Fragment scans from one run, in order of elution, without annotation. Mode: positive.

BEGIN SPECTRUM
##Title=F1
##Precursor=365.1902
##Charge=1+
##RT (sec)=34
m/e,norm. int.
151.0724,100
153.0880,14
165.0880,11
183.0986,55
195.0985,19
227.1246,13
END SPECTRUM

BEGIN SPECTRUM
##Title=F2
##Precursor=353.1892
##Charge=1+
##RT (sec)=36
m/e,norm. int.
123.0802,5
139.0724,100
151.0724,100
153.0881,6
163.0725,8
171.0986,19
183.0986,50
195.0986,8
289.1378,6
END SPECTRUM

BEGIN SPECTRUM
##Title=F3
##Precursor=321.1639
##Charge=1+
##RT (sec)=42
m/e,norm. int.
139.0725,37
151.0725,100
153.0880,6
183.0987,61
257.0439,19
275.0549,11
END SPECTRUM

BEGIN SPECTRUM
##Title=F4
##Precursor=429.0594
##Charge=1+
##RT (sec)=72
m/e,norm. int.
56.9650,21
184.0278,8
208.0278,39
226.0383,100
227.0417,6
244.0490,10
249.0544,5
252.0174,9
270.0284,6
341.0806,9
END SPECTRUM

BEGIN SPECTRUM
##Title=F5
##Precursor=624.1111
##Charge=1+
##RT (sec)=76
m/e,norm. int.
56.9650,9
208.0278,43
226.0383,100
244.0488,9
252.0175,7
270.0277,5
304.1151,8
341.0799,29
359.0902,11
385.0691,5
END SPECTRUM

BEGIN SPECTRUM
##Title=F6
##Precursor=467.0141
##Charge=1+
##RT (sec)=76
m/e,norm. int.
174.0524,40
218.0421,75
245.9821,73
271.9611,100
289.9716,91
294.0052,34
336.0160,51
337.0231,54
363.0033,46
405.0139,55
END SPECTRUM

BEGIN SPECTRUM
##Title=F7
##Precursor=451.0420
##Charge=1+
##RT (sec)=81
m/e,norm. int.
187.9993,24
206.0091,17
230.0094,100
248.0199,44
273.9995,37
292.0099,16
321.0519,28
363.0616,76
364.0643,17
389.0421,13
END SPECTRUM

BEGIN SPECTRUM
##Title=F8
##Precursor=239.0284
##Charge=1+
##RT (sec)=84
m/e,norm. int.
62.9818,22
153.0907,9
161.0593,4
167.0440,10
177.0543,18
179.0696,5
181.0856,6
196.0339,8
198.1122,100
239.0289,27
END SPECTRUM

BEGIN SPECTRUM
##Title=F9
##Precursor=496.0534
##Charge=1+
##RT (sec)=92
m/e,norm. int.
203.0011,20
221.0117,71
239.0224,60
257.0324,10
265.0015,31
283.0120,100
284.0153,6
301.0228,20
455.0269,21
473.0378,26
END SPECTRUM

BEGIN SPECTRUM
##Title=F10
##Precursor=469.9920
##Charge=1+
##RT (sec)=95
m/e,norm. int.
218.9737,5
236.9837,6
239.0280,13
345.9912,100
346.9950,15
364.0018,29
407.9917,42
408.9960,9
426.0018,7
469.9919,89
END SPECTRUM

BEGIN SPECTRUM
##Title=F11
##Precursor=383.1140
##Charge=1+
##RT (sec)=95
m/e,norm. int.
139.0724,27
151.0724,50
183.0986,22
289.0315,93
290.0351,21
291.0281,20
301.0312,100
302.0346,30
319.0394,35
349.0543,62
END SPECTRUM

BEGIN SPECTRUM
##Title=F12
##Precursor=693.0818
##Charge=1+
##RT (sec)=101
m/e,norm. int.
357.0371,100
358.0399,21
359.0342,85
360.0381,7
END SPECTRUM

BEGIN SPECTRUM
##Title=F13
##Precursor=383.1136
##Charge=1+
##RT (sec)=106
m/e,norm. int.
151.0725,23
259.0209,15
289.0316,83
290.0348,19
291.0281,14
301.0313,100
302.0343,28
303.0284,17
319.0409,35
349.0539,14
END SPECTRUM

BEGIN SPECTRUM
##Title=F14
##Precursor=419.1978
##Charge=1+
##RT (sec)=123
m/e,norm. int.
161.0545,6
205.0805,67
237.1071,19
249.1067,100
250.1100,5
419.1976,22
END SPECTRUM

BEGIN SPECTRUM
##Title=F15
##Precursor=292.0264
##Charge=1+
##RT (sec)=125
m/e,norm. int.
223.0050,100
224.0078,6
229.0858,7
257.0805,30
275.0909,10
END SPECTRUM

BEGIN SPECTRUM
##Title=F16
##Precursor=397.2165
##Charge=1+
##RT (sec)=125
m/e,norm. int.
139.0728,25
141.0883,13
151.0725,100
153.0881,44
165.0881,50
181.0831,15
183.0987,91
195.0987,89
227.1250,25
333.1635,34
END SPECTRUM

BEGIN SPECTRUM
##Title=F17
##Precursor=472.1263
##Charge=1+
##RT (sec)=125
m/e,norm. int.
207.0326,72
225.0431,89
250.0747,68
253.0376,39
268.0854,53
271.0486,60
385.0949,22
413.0894,28
431.1004,100
472.1273,35
END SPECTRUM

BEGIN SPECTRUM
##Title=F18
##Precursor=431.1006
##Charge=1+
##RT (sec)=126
m/e,norm. int.
207.0327,79
214.1071,15
225.0431,100
235.0269,8
253.0380,40
271.0486,49
385.0957,23
412.2845,8
413.0915,22
431.1030,29
END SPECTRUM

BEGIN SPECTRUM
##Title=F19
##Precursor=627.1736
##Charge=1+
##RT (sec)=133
m/e,norm. int.
207.0325,49
225.0430,56
253.0378,31
271.0485,51
367.0837,11
385.0945,26
413.0900,30
431.1005,100
432.1025,12
449.1119,7
END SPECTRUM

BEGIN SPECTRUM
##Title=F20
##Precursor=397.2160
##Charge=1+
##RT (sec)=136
m/e,norm. int.
139.0725,23
141.0882,10
151.0725,100
153.0881,36
165.0881,45
181.0831,12
183.0987,81
195.0987,60
227.1250,18
333.1635,26
END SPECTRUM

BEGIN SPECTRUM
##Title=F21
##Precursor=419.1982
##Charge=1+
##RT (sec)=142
m/e,norm. int.
161.0544,6
205.0806,41
237.1065,13
249.1067,100
250.1093,7
419.1971,17
END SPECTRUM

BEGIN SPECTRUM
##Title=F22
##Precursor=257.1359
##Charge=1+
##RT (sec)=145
m/e,norm. int.
86.0964,14
133.0647,15
151.0725,70
163.0724,100
165.0882,46
181.0832,24
193.0853,4
195.0987,45
211.1434,6
225.1091,7
END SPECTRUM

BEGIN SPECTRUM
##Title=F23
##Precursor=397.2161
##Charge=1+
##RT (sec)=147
m/e,norm. int.
139.0725,36
141.0883,17
151.0724,100
153.0881,54
165.0880,77
181.0831,22
183.0987,92
195.0986,97
227.1247,33
333.1637,41
END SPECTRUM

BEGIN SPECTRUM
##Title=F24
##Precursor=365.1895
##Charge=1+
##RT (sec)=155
m/e,norm. int.
120.0573,6
139.0725,11
151.0724,34
165.0880,62
183.0987,14
195.0986,100
196.1022,5
227.1247,32
347.0383,6
END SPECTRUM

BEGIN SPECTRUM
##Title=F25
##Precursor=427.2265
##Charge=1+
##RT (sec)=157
m/e,norm. int.
139.0725,26
151.0724,100
153.0880,42
163.0723,17
165.0880,49
181.0830,24
183.0987,56
195.0987,94
227.1250,21
333.1635,18
END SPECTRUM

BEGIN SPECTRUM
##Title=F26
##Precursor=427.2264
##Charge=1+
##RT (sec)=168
m/e,norm. int.
139.0726,27
151.0725,64
153.0881,28
163.0724,58
165.0881,43
183.0987,28
195.0986,100
225.1091,68
227.1248,28
257.1354,22
END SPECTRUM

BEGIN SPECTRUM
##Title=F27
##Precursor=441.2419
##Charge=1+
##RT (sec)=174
m/e,norm. int.
151.0725,25
153.0881,77
163.0725,9
165.0881,70
181.0830,13
183.0987,67
195.0986,100
227.1248,19
345.1635,38
409.2160,8
END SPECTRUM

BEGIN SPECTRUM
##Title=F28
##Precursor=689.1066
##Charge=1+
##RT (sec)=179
m/e,norm. int.
213.1230,8
279.0598,52
305.0384,4
323.0494,41
367.0392,100
368.0424,10
END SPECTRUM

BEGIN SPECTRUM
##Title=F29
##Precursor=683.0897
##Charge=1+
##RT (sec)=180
m/e,norm. int.
265.0741,12
273.0428,22
291.0534,100
309.0639,72
314.0680,10
327.0744,18
361.0214,11
370.0276,17
397.0432,14
683.0891,11
END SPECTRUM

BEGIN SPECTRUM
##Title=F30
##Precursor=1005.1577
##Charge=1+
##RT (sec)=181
m/e,norm. int.
265.0743,13
273.0425,21
291.0533,93
309.0638,100
327.0743,30
397.0432,21
507.1314,13
595.1105,12
683.0890,87
684.0930,15
END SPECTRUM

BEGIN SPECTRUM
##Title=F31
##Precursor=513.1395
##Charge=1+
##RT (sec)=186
m/e,norm. int.
191.0700,11
219.0652,5
235.0339,5
235.0597,11
261.0756,12
279.0859,100
280.0893,8
END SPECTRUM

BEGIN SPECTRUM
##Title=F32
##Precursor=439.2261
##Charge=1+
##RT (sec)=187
m/e,norm. int.
151.0725,52
153.0881,68
163.0724,100
165.0880,50
183.0987,58
195.0987,95
225.1091,83
227.1249,15
239.1247,40
439.2325,20
END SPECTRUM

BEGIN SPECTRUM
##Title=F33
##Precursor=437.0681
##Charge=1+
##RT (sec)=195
m/e,norm. int.
271.0751,18
299.0696,100
300.0730,13
310.0618,32
311.0680,12
317.0801,25
326.0390,10
385.0699,12
401.0471,9
437.0679,31
END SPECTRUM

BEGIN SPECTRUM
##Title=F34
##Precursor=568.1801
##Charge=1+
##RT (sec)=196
m/e,norm. int.
255.0647,38
272.0912,100
273.0959,7
286.1045,11
290.1017,54
291.1052,5
END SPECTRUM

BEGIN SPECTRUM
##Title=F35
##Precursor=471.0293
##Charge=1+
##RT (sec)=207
m/e,norm. int.
315.0648,20
316.0718,21
351.0412,82
371.0364,10
372.0438,20
400.0389,21
407.0130,26
435.0076,100
436.0110,15
453.0184,30
END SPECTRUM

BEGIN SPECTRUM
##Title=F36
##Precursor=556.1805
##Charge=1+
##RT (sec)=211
m/e,norm. int.
217.0856,34
219.0649,38
233.0799,10
235.0959,7
243.0649,40
261.0755,100
279.0862,21
502.1205,9
519.1278,6
520.1285,8
END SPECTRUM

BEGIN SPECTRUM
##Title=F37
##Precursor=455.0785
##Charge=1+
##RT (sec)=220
m/e,norm. int.
287.0697,100
288.0743,18
315.0645,97
316.0711,49
317.0764,6
333.0749,17
437.0677,5
455.0781,4
END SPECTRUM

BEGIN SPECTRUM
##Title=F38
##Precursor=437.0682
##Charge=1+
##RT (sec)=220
m/e,norm. int.
120.0806,12
136.0615,4
287.0698,28
288.0751,5
299.0696,30
315.0645,30
316.0721,100
317.0765,17
419.2016,5
437.0682,23
END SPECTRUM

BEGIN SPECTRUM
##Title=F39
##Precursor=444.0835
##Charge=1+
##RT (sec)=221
m/e,norm. int.
202.1069,7
227.0698,25
255.0646,9
272.0671,7
273.0739,9
382.0818,6
411.0487,8
426.0728,100
427.0750,15
444.0823,42
END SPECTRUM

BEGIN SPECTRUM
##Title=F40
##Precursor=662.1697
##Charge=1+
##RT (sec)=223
m/e,norm. int.
219.0646,22
261.0753,100
262.0787,13
263.0546,29
269.0439,13
303.0493,14
305.0648,91
306.0683,13
323.0753,81
324.0786,12
END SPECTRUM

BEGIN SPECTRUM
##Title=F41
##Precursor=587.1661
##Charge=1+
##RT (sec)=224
m/e,norm. int.
136.0617,6
170.0482,24
171.0559,100
267.1311,5
281.0926,8
299.1030,53
301.1186,20
587.1661,51
END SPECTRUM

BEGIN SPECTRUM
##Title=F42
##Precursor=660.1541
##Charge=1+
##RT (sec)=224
m/e,norm. int.
219.0647,22
231.0648,39
261.0753,100
263.0545,28
277.0702,36
303.0494,48
305.0648,100
321.0598,94
322.0631,54
323.0751,88
END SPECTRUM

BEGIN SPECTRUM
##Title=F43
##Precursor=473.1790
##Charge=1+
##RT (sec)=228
m/e,norm. int.
139.0725,100
151.0725,19
171.0986,7
257.0805,7
285.0752,18
303.0858,6
423.1398,14
441.1495,35
442.1520,5
END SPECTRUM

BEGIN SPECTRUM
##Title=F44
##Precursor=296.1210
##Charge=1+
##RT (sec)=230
m/e,norm. int.
193.0492,31
203.1063,63
213.0906,19
217.0854,33
231.1013,42
241.0854,94
242.0887,26
259.0961,100
260.0995,29
277.1064,55
END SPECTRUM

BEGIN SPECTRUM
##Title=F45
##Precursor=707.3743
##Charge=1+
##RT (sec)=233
m/e,norm. int.
247.1665,25
257.0804,7
387.2133,100
388.2169,12
END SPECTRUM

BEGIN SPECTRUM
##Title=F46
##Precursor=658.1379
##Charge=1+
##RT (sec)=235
m/e,norm. int.
231.0648,22
277.0702,25
303.0493,16
321.0598,100
322.0632,9
END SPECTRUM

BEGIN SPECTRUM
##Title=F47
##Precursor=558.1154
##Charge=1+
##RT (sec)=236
m/e,norm. int.
337.0634,19
365.0580,100
366.0609,10
383.0687,39
411.0637,62
412.0659,7
439.1177,7
467.1116,12
495.1065,13
496.1103,8
END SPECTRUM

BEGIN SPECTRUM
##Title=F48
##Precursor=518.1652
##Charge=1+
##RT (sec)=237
m/e,norm. int.
151.0724,8
153.0900,7
198.1122,100
199.1156,6
231.0648,5
257.0804,10
285.0752,31
286.0786,8
303.0497,14
467.1662,5
END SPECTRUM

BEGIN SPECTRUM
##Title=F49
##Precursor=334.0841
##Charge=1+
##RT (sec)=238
m/e,norm. int.
130.0649,11
158.9736,8
252.0304,6
257.0804,13
270.0418,61
288.0522,62
293.0576,100
294.0605,9
311.0682,20
334.0837,18
END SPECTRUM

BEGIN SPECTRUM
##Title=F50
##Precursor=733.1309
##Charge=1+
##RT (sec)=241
m/e,norm. int.
259.0419,20
276.0685,18
283.0597,12
322.0462,14
323.0543,81
341.0648,100
397.0783,16
563.1201,14
596.0998,16
614.1097,28
END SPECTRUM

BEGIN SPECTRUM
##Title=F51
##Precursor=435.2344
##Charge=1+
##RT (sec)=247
m/e,norm. int.
58.0645,3
247.1668,3
261.1826,4
305.1719,3
316.0722,8
399.1753,4
403.2105,5
417.2278,57
418.2312,9
435.2384,100
END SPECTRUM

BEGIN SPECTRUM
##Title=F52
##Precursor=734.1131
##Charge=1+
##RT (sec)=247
m/e,norm. int.
310.0439,47
352.0786,28
368.0740,26
370.0888,100
384.0506,37
402.0612,67
414.0787,23
446.0506,46
448.0662,21
734.1121,65
END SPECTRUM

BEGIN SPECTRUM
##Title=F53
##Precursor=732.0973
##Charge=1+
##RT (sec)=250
m/e,norm. int.
299.0522,28
310.0440,15
313.0135,11
368.0733,100
369.0768,12
400.0454,57
412.0634,25
444.0352,28
446.0509,20
732.0976,38
END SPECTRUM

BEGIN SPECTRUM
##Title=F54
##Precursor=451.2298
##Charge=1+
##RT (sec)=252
m/e,norm. int.
162.1149,4
273.0753,6
319.1874,10
401.1931,15
419.2034,100
420.2068,14
433.1769,9
433.2224,61
434.2230,10
451.2324,88
END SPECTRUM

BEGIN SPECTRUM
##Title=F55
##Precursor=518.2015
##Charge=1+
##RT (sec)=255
m/e,norm. int.
151.0726,6
198.1123,25
217.0856,5
233.0804,7
243.0649,100
244.0684,8
261.0754,13
273.0750,5
303.0851,8
501.1185,5
END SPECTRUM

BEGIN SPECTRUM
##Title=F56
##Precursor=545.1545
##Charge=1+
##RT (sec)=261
m/e,norm. int.
182.0599,14
184.0755,11
346.1066,30
347.1138,23
465.1436,80
466.1469,14
483.1545,100
484.1574,18
501.1659,44
502.1693,9
END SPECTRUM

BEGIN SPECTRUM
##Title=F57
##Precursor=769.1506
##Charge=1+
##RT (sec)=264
m/e,norm. int.
231.0648,67
247.0600,15
259.0598,100
273.0757,52
303.0311,29
329.0472,22
358.0371,13
372.0707,24
433.0692,13
479.0745,45
END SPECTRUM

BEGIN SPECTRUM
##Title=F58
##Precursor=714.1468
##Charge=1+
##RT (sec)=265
m/e,norm. int.
203.0700,10
231.0648,24
242.0574,10
243.0648,12
259.0600,100
273.0754,16
303.0314,12
378.0635,19
406.0582,55
678.1251,10
END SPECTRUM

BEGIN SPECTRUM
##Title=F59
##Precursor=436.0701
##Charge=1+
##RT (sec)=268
m/e,norm. int.
314.0318,22
316.0455,66
332.0412,23
360.0365,50
371.0529,20
378.0475,60
389.0636,21
417.0587,100
418.0603,32
436.0705,20
END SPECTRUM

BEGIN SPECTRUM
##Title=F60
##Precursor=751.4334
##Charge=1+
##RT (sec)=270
m/e,norm. int.
247.1665,31
387.2133,100
388.2167,14
END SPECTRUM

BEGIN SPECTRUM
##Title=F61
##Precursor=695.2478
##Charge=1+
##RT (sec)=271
m/e,norm. int.
235.0409,14
267.0310,91
329.0826,17
357.0771,19
375.0879,92
376.0907,12
393.0986,100
394.1015,13
416.1146,19
695.2485,78
END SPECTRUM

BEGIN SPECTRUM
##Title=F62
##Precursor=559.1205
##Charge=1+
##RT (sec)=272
m/e,norm. int.
219.0647,36
321.0749,74
427.1167,34
456.1210,54
471.1026,41
472.1133,47
479.1115,100
482.0985,99
489.1169,53
497.1221,38
END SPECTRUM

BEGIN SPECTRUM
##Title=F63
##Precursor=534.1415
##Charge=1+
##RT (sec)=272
m/e,norm. int.
247.0599,22
301.0703,14
393.2237,17
457.1148,32
472.1387,84
473.1424,13
474.1181,11
516.1288,61
517.1317,12
534.1393,100
END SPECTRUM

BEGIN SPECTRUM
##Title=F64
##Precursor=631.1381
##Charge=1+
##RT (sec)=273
m/e,norm. int.
171.0562,8
199.1327,16
294.0494,22
302.1020,9
325.0134,12
475.1143,13
581.1057,15
596.1008,8
613.1399,100
614.1274,21
END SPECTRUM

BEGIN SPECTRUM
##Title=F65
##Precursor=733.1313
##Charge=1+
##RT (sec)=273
m/e,norm. int.
257.0805,11
283.0595,36
309.0387,29
413.1926,100
568.1049,22
570.1205,15
594.0845,17
596.0997,21
614.1093,15
715.1200,14
END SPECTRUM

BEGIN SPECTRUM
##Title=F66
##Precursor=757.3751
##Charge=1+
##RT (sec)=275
m/e,norm. int.
203.1039,5
343.1508,20
401.1937,4
437.2150,100
438.2179,17
END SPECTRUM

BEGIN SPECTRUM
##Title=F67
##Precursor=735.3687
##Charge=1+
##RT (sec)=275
m/e,norm. int.
261.1458,14
321.1690,11
322.0461,5
323.0540,5
340.0563,4
415.2081,100
416.2115,16
427.0584,11
445.0692,32
446.0722,5
END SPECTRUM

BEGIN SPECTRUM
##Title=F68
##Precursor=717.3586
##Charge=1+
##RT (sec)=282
m/e,norm. int.
163.0362,7
177.0519,4
203.1039,5
243.1351,14
357.1665,38
358.1699,5
369.2023,7
370.2059,6
383.1820,100
384.1856,14
END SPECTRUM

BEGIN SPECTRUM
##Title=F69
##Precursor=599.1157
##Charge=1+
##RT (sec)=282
m/e,norm. int.
243.0647,5
255.0648,5
256.0682,4
265.0465,13
293.0414,26
294.0491,39
580.1527,14
581.1019,69
582.1059,12
599.1110,100
END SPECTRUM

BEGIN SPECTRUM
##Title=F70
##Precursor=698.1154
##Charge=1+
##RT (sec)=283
m/e,norm. int.
203.0700,21
231.0648,57
259.0597,100
269.0441,28
305.0099,18
331.0262,32
408.1068,38
426.1176,39
662.0943,38
680.1024,28
END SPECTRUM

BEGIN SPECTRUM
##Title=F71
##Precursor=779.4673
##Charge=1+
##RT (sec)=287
m/e,norm. int.
247.1665,36
401.2289,100
402.2324,15
END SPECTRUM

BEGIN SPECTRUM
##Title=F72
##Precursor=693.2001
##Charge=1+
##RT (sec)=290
m/e,norm. int.
161.0958,8
177.0520,27
179.1064,35
203.1040,22
204.1074,10
283.1324,9
333.1690,23
357.1665,95
358.1698,100
359.1725,15
END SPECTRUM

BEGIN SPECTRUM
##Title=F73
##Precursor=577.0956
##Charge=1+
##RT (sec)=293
m/e,norm. int.
243.0640,22
245.0441,20
273.0388,19
273.0743,100
287.0534,23
325.0334,25
513.0778,49
541.0768,21
559.0865,42
577.0938,81
END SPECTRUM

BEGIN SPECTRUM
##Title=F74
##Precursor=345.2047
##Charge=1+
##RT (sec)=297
m/e,norm. int.
95.0490,53
123.0438,75
141.0544,54
145.1009,85
147.1166,89
159.1166,45
187.1479,66
287.1635,43
309.1841,47
327.1949,100
END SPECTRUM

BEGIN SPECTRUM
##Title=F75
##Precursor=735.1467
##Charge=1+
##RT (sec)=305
m/e,norm. int.
231.0471,21
259.0420,50
270.0759,43
271.0832,24
276.0685,43
302.0476,31
427.0586,38
445.0692,100
446.0730,18
591.1151,22
END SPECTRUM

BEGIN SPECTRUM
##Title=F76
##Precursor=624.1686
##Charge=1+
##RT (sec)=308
m/e,norm. int.
243.0648,22
259.0608,23
271.0597,12
272.0666,10
273.0752,26
315.0647,11
485.1223,100
486.1273,15
529.1123,60
530.1155,9
END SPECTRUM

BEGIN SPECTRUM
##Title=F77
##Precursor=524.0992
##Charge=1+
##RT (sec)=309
m/e,norm. int.
165.0544,29
179.0337,27
193.0494,62
299.0545,25
314.0477,91
332.0582,48
358.0374,69
376.0479,100
488.0773,39
506.0873,29
END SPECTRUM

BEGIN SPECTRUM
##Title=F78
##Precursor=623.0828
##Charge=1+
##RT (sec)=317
m/e,norm. int.
273.0753,33
315.0648,10
317.0109,10
351.0856,16
519.0735,67
520.0767,12
529.0546,10
545.0526,30
605.0732,15
623.0833,100
END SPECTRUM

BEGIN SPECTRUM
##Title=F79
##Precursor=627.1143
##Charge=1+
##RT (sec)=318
m/e,norm. int.
191.0701,47
219.0649,58
243.0648,52
263.0552,82
272.0675,100
273.0749,100
275.0365,42
289.0712,34
303.0315,58
305.0641,66
END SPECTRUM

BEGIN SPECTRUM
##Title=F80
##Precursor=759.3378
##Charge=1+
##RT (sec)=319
m/e,norm. int.
259.1000,16
277.1106,39
295.1211,12
300.1264,7
353.1417,6
399.1469,32
417.1576,100
418.1609,13
440.1734,23
759.3383,62
END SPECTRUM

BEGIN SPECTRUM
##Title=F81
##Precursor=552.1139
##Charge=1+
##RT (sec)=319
m/e,norm. int.
151.0387,14
221.0441,6
376.0477,8
445.0907,7
463.1016,6
473.0853,16
474.0914,6
476.0728,10
491.0964,100
492.1000,14
END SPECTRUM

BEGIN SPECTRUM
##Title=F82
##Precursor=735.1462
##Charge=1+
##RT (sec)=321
m/e,norm. int.
259.0419,14
270.0758,15
271.0833,10
276.0684,17
302.0476,100
320.0581,72
427.0584,21
445.0693,44
596.0976,12
624.0932,10
END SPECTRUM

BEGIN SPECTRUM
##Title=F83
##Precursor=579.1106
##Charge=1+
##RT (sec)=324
m/e,norm. int.
191.0702,18
219.0650,60
265.0706,39
273.0751,33
274.0784,20
287.0552,16
315.0495,25
499.1021,16
543.0822,14
579.1118,100
END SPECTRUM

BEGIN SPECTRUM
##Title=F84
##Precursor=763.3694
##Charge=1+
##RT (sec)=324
m/e,norm. int.
261.1149,11
279.1263,89
297.1368,31
302.1422,13
385.1979,10
401.1627,49
419.1732,100
420.1766,15
442.1893,26
763.3693,63
END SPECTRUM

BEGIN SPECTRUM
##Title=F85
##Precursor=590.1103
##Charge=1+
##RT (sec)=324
m/e,norm. int.
215.0700,100
216.0734,7
227.0336,9
259.0599,51
312.0320,9
314.0476,50
332.0581,34
358.0374,12
376.0478,23
590.1085,6
END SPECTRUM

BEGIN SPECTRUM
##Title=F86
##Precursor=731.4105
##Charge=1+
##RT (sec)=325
m/e,norm. int.
163.0363,13
229.1560,17
245.1509,23
369.2030,66
370.2063,9
385.1978,100
386.2012,14
END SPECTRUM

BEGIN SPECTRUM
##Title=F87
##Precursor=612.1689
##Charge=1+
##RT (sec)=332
m/e,norm. int.
191.0700,32
217.0854,4
219.0648,11
261.0753,7
263.0546,6
273.0753,100
274.0787,9
305.0653,18
END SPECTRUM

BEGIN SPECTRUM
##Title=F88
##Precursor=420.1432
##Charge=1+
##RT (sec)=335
m/e,norm. int.
308.0912,82
309.0943,10
326.1016,10
402.1328,100
403.1361,18
420.1396,55
END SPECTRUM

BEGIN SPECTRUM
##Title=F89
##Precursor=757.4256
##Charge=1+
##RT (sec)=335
m/e,norm. int.
177.0519,18
229.1559,9
243.1351,14
383.2185,23
397.1976,100
398.2009,14
END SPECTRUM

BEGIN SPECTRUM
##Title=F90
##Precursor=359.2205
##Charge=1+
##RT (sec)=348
m/e,norm. int.
95.0489,59
109.1010,85
121.1010,54
123.0438,68
145.1009,64
159.1165,41
187.1479,72
275.1637,56
309.1842,41
341.2103,100
END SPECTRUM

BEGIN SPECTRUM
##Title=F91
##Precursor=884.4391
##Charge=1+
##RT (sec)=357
m/e,norm. int.
282.2787,16
300.2890,19
318.2995,100
319.3029,13
END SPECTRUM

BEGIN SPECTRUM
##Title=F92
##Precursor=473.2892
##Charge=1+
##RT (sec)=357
m/e,norm. int.
95.0855,44
107.0854,55
109.1010,62
121.1009,44
123.1166,40
145.1010,45
147.1166,68
215.1792,100
455.2756,40
473.2854,92
END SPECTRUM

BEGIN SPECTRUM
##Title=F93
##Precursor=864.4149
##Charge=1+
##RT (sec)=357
m/e,norm. int.
60.0446,61
280.2631,5
282.2788,18
283.2822,7
300.2892,18
301.2924,7
318.2996,100
319.3030,36
320.3058,5
END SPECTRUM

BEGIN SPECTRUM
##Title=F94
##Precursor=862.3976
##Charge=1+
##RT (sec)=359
m/e,norm. int.
60.0445,47
282.2786,15
300.2891,18
318.2995,100
319.3029,11
END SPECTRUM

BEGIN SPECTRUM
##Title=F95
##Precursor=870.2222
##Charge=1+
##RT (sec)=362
m/e,norm. int.
191.0337,71
243.0648,31
257.0441,37
273.0753,100
275.0549,20
311.0901,22
337.0700,32
501.1176,31
527.0962,27
545.1071,72
END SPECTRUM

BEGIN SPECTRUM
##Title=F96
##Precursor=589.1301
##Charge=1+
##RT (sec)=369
m/e,norm. int.
257.0804,21
271.0592,27
283.0589,30
289.0701,75
301.0701,100
338.1381,20
552.1282,25
553.1270,19
570.1382,24
571.1294,33
END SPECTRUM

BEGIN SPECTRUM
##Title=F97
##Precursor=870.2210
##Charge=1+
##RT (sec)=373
m/e,norm. int.
191.0700,26
243.0648,34
257.0440,65
273.0752,100
275.0545,34
473.1221,17
489.1169,19
527.0965,21
545.1071,97
546.1104,18
END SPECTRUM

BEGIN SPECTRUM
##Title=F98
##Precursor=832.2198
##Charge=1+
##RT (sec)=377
m/e,norm. int.
506.1223,100
507.1279,45
508.1359,9
524.1329,14
778.1871,10
795.1910,7
796.1967,14
813.2022,10
814.2068,11
832.2163,7
END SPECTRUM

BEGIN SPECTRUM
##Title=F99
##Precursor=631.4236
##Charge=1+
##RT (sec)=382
m/e,norm. int.
263.1312,7
281.1420,16
317.1781,6
335.1887,100
336.1918,10
353.1992,25
376.2151,27
END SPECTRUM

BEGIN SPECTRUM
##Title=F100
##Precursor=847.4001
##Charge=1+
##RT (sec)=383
m/e,norm. int.
163.0364,8
271.1666,29
351.1924,8
411.2134,100
412.2169,14
END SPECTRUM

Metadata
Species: Alternaria
Mass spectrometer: Q Exactive
Sample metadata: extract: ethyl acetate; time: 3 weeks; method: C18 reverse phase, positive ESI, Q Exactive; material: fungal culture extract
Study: Chemical and Genetic Fungal Diversity
